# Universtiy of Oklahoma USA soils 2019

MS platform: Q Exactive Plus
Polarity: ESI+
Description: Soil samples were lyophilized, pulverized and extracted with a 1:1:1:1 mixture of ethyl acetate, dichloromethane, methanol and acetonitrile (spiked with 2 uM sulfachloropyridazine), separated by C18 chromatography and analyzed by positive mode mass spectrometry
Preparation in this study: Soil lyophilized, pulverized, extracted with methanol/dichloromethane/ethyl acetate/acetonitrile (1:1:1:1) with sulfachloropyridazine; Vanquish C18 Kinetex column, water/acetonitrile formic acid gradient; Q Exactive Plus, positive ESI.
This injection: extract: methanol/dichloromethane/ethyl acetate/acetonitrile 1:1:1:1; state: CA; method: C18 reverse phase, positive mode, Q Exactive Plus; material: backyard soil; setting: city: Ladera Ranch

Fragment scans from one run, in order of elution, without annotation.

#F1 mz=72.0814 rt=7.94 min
53.039 <1.5>
55.019 <1.7>
55.055 <40.9>
56.050 <0.9>
57.058 <12.1>
72.081 <100.0>

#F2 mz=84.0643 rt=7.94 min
56.050 <100.0>
67.055 <4.5>

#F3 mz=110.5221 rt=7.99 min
69.045 <10.7>
70.063 <2.0>
70.066 <4.8>
72.938 <6.7>
77.999 <14.5>
78.999 <4.4>
83.061 <3.5>
87.004 <96.0>
88.005 <100.0>
90.948 <4.4>
96.010 <9.3>
97.010 <53.7>
99.014 <7.2>
106.015 <3.2>

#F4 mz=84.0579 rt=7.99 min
56.050 <90.6>
73.051 <3.8>
84.056 <100.0>

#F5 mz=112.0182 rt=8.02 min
59.931 <2.5>
71.913 <2.2>
77.013 <3.0>
88.005 <7.1>
89.002 <100.0>
95.024 <4.6>
98.008 <60.4>
100.013 <2.4>
112.018 <34.2>

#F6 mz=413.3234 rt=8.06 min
52.914 <1.6>
57.071 <3.4>
67.055 <1.8>
69.071 <1.9>
81.070 <1.9>
95.086 <2.0>
114.908 <1.7>
122.897 <1.5>
126.885 <1.7>
160.100 <2.5>
390.171 <2.5>
399.179 <1.9>
413.323 <100.0>

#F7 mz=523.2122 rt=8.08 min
58.934 <3.2>
85.030 <2.9>
197.894 <3.6>
215.070 <16.4>
243.065 <66.3>
271.060 <100.0>
289.070 <19.8>
341.101 <79.0>
359.112 <34.4>
374.721 <3.8>
375.121 <8.8>
419.148 <68.8>
445.164 <93.9>
480.441 <3.9>
523.209 <8.1>

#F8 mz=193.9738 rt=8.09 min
58.066 <23.7>
107.049 <17.6>
135.044 <100.0>
170.957 <3.2>
176.070 <3.5>

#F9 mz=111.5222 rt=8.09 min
70.040 <3.3>
70.066 <4.6>
78.999 <2.9>
88.005 <100.0>
89.002 <44.6>
97.010 <56.7>
98.007 <29.5>

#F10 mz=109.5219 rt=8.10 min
67.055 <2.3>
68.050 <2.5>
69.045 <7.8>
72.938 <4.1>
74.998 <3.7>
77.999 <10.7>
86.007 <3.8>
87.004 <100.0>
89.009 <2.6>
90.948 <3.3>
93.045 <3.5>
96.010 <13.5>
98.014 <14.8>

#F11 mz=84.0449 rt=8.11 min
53.945 <0.6>
56.050 <23.0>
57.071 <0.8>
67.055 <1.1>
84.045 <100.0>

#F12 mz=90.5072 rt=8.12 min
57.058 <3.7>
72.081 <100.0>

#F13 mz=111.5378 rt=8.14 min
56.965 <5.4>
66.991 <3.5>
70.066 <13.2>
71.077 <8.1>
71.081 <4.4>
77.013 <4.4>
78.999 <5.8>
88.005 <100.0>
89.002 <89.2>
97.010 <48.6>
98.007 <42.9>

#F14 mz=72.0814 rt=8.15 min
55.019 <2.2>
55.055 <40.6>
57.058 <12.4>
72.081 <100.0>

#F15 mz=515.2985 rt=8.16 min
95.085 <2.0>
96.087 <2.2>
311.109 <100.0>
343.667 <2.1>
515.296 <73.7>

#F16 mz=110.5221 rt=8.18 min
56.965 <2.5>
57.935 <2.6>
69.045 <10.1>
70.041 <2.7>
70.066 <5.0>
72.938 <3.2>
77.999 <6.9>
78.999 <5.0>
87.004 <50.6>
88.005 <100.0>
90.948 <2.9>
93.045 <3.6>
96.010 <6.7>
97.010 <55.7>
99.014 <4.1>
106.015 <3.6>

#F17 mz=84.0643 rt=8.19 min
56.050 <100.0>
57.054 <3.1>

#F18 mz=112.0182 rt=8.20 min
70.066 <2.4>
79.997 <4.0>
84.081 <2.0>
88.005 <5.9>
89.002 <100.0>
97.010 <2.2>
98.007 <55.9>
100.012 <4.7>
101.011 <2.3>
107.013 <2.4>
112.018 <22.5>

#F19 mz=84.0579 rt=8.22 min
56.050 <84.4>
67.055 <3.9>
69.948 <2.7>
71.940 <3.9>
84.056 <100.0>

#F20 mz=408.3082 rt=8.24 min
81.019 <92.3>
83.113 <7.2>
94.027 <53.3>
115.021 <7.7>
150.089 <8.6>
178.121 <13.2>
221.175 <19.2>
236.160 <16.6>
250.177 <100.0>
266.172 <18.7>
308.944 <8.3>
356.856 <9.0>

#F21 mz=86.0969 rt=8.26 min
58.066 <13.0>
69.034 <6.4>
69.071 <16.0>
86.097 <100.0>

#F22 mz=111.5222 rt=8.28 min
70.066 <3.2>
71.036 <6.1>
88.005 <100.0>
89.002 <61.8>
97.010 <52.2>
98.008 <29.4>
100.014 <6.9>
106.015 <2.6>

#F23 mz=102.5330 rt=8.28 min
56.965 <100.0>
59.061 <3.6>
60.045 <2.1>
70.013 <13.9>
79.018 <42.3>
88.024 <19.6>
97.029 <3.2>
99.103 <2.2>

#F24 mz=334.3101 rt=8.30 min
50.897 <4.4>
67.055 <84.3>
69.071 <24.7>
79.055 <10.1>
81.070 <100.0>
83.086 <6.7>
93.070 <25.4>
95.086 <90.9>
105.070 <8.4>
107.085 <7.1>
109.102 <46.8>
121.101 <21.9>
123.117 <23.6>
135.116 <18.2>
137.133 <11.4>
149.133 <18.8>
317.284 <62.4>
317.316 <7.5>
334.309 <65.1>

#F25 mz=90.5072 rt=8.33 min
70.066 <4.8>
72.045 <4.9>
72.081 <100.0>

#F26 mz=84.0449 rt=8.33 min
56.050 <22.3>
57.053 <3.2>
69.058 <1.0>
74.874 <0.6>
84.045 <100.0>

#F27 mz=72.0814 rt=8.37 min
55.019 <3.8>
55.055 <47.9>
56.050 <1.3>
57.058 <10.6>
69.652 <9.7>
72.081 <100.0>

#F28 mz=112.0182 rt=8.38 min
59.931 <2.0>
70.066 <7.6>
79.997 <6.1>
85.076 <2.3>
88.005 <5.1>
89.002 <100.0>
95.024 <3.6>
98.008 <54.7>
100.012 <4.9>
107.013 <4.6>
112.018 <31.4>

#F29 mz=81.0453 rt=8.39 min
54.034 <89.8>
79.055 <45.1>
81.045 <100.0>

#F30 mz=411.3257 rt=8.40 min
55.055 <3.1>
57.071 <4.6>
67.055 <5.2>
69.070 <37.7>
71.086 <3.7>
81.070 <15.3>
83.086 <11.8>
91.055 <2.7>
95.086 <12.5>
105.070 <5.2>
107.086 <10.6>
109.102 <9.2>
117.070 <4.0>
119.086 <4.2>
121.101 <5.2>
135.117 <2.8>
145.101 <5.1>
147.080 <9.8>
158.072 <5.8>
161.096 <3.5>
171.116 <2.4>
173.096 <100.0>
175.111 <14.0>
191.106 <76.3>
197.131 <2.7>
199.113 <2.9>
201.128 <3.1>
201.146 <2.6>
213.127 <2.6>
215.143 <4.6>
271.206 <2.3>
292.093 <2.6>
393.314 <22.7>
411.320 <63.1>
